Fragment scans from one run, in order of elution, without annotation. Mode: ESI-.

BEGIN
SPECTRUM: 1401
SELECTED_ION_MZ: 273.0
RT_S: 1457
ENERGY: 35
pic 180.9 / 3
pic 227.0 / 100
pic 229.0 / 3
pic 255.1 / 4
pic 257.8 / 5
END

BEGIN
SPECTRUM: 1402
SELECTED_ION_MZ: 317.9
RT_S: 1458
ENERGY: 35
pic 221.9 / 7
pic 225.9 / 7
pic 240.0 / 3
pic 255.1 / 3
pic 272.0 / 100
pic 274.2 / 7
pic 282.1 / 5
pic 300.1 / 8
pic 304.1 / 2
pic 308.9 / 3
END

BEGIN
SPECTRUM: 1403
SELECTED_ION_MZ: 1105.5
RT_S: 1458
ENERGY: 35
pic 894.2 / 7
pic 1066.1 / 3
pic 1074.1 / 100
pic 1085.9 / 30
pic 1086.5 / 11
END

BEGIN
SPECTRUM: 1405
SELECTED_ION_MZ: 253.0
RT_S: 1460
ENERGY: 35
pic 207.1 / 100
END

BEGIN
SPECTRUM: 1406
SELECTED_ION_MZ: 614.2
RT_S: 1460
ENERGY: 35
pic 468.0 / 22
pic 484.5 / 13
pic 495.9 / 15
pic 552.2 / 33
pic 554.9 / 11
pic 567.8 / 51
pic 594.1 / 58
pic 596.0 / 100
pic 596.7 / 13
pic 599.1 / 91
END

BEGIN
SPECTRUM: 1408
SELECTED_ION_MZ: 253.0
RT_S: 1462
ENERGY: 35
pic 207.1 / 100
pic 208.9 / 3
END

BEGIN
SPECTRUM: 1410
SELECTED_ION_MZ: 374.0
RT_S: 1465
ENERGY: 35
pic 235.9 / 5
pic 277.9 / 6
pic 282.0 / 79
pic 299.7 / 9
pic 328.0 / 100
pic 329.8 / 5
pic 336.4 / 3
pic 345.6 / 3
pic 355.9 / 35
END

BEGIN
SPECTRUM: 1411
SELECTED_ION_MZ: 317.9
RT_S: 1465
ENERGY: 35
pic 221.6 / 8
pic 226.0 / 4
pic 272.0 / 100
pic 273.9 / 10
pic 300.1 / 18
END

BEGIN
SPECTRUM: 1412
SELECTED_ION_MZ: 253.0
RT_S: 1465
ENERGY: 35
pic 207.0 / 100
pic 209.0 / 3
END

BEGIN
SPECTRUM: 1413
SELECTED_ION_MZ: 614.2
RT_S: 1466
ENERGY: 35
pic 561.9 / 100
pic 566.9 / 75
pic 567.7 / 43
pic 570.9 / 39
pic 583.3 / 40
pic 588.2 / 50
pic 595.0 / 48
pic 596.0 / 57
pic 597.0 / 82
pic 597.7 / 64
END

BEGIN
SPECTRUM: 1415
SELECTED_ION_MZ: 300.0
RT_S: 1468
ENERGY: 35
pic 207.1 / 4
pic 253.1 / 12
pic 254.1 / 100
pic 263.9 / 3
pic 272.0 / 5
pic 282.0 / 17
END

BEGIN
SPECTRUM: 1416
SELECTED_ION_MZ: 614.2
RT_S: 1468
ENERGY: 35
pic 519.8 / 15
pic 527.0 / 19
pic 552.4 / 18
pic 567.8 / 100
pic 571.0 / 12
pic 584.5 / 19
pic 597.1 / 11
pic 600.1 / 29
pic 606.3 / 14
pic 614.2 / 18
END

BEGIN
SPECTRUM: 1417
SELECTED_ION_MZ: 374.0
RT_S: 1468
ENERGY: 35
pic 279.5 / 3
pic 281.9 / 100
pic 284.2 / 4
pic 288.4 / 4
pic 299.6 / 3
pic 303.1 / 3
pic 328.0 / 96
pic 329.9 / 6
pic 351.0 / 3
pic 356.0 / 32
END

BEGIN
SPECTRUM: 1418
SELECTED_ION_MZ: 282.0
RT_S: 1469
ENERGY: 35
pic 235.9 / 100
pic 238.0 / 2
END

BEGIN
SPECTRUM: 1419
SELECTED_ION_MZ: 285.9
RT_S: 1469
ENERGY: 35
pic 181.7 / 2
pic 240.0 / 100
pic 241.1 / 4
pic 242.0 / 3
pic 267.5 / 5
pic 268.2 / 2
pic 269.6 / 2
END

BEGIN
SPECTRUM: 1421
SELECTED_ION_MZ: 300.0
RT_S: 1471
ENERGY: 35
pic 207.0 / 4
pic 226.9 / 2
pic 231.9 / 3
pic 253.3 / 14
pic 254.1 / 100
pic 256.0 / 6
pic 262.1 / 2
pic 281.9 / 8
END

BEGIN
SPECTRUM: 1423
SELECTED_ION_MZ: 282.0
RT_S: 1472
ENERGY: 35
pic 236.0 / 100
pic 238.0 / 4
END

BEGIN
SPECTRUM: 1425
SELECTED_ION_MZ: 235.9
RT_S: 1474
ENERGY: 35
pic 145.9 / 100
pic 148.0 / 10
pic 190.3 / 2
pic 191.9 / 89
pic 220.9 / 69
END

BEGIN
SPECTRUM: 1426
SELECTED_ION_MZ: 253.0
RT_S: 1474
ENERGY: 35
pic 207.1 / 100
pic 209.0 / 3
END

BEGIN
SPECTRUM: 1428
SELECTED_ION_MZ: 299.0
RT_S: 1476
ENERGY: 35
pic 253.0 / 100
END

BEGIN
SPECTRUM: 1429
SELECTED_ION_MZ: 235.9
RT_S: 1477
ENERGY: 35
pic 145.8 / 79
pic 147.4 / 2
pic 148.0 / 13
pic 191.9 / 100
pic 221.0 / 68
END

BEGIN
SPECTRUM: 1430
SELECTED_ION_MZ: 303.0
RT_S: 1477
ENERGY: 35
pic 227.0 / 2
pic 257.0 / 100
pic 258.9 / 3
pic 284.9 / 11
END

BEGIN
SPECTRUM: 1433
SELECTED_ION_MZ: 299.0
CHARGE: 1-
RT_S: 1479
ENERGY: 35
pic 207.1 / 3
pic 253.0 / 100
END

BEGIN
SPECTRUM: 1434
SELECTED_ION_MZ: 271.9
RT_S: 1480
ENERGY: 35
pic 224.1 / 5
pic 225.3 / 5
pic 225.9 / 18
pic 228.0 / 4
pic 229.0 / 8
pic 236.1 / 30
pic 244.0 / 2
pic 253.9 / 19
pic 255.1 / 10
pic 257.0 / 100
END

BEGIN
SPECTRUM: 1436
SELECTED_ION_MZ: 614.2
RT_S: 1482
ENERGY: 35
pic 525.7 / 73
pic 546.9 / 14
pic 549.1 / 100
pic 567.9 / 69
pic 569.5 / 52
pic 595.8 / 87
pic 596.6 / 36
pic 599.5 / 17
pic 614.0 / 18
END

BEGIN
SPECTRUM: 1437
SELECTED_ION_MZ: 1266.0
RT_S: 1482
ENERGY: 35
pic 1006.3 / 21
pic 1106.3 / 100
END

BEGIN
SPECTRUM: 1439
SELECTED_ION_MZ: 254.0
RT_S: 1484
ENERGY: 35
pic 207.2 / 23
pic 208.0 / 100
pic 216.0 / 3
pic 218.0 / 10
pic 225.9 / 6
pic 236.0 / 47
END

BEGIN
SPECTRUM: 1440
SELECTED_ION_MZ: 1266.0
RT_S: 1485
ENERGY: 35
pic 1005.8 / 11
pic 1106.4 / 100
END

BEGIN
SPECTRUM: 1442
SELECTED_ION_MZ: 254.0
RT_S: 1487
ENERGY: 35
pic 118.9 / 3
pic 124.0 / 6
pic 207.0 / 49
pic 208.0 / 100
pic 216.0 / 5
pic 217.9 / 22
pic 236.0 / 68
END

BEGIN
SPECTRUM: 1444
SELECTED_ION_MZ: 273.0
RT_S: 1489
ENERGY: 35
pic 227.1 / 100
pic 255.0 / 2
pic 258.0 / 4
END

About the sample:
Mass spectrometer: LTQ-FT (Thermo Fisher Scientific)
Sample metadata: a blank or control run
Title: LC-MS analysis of parsley
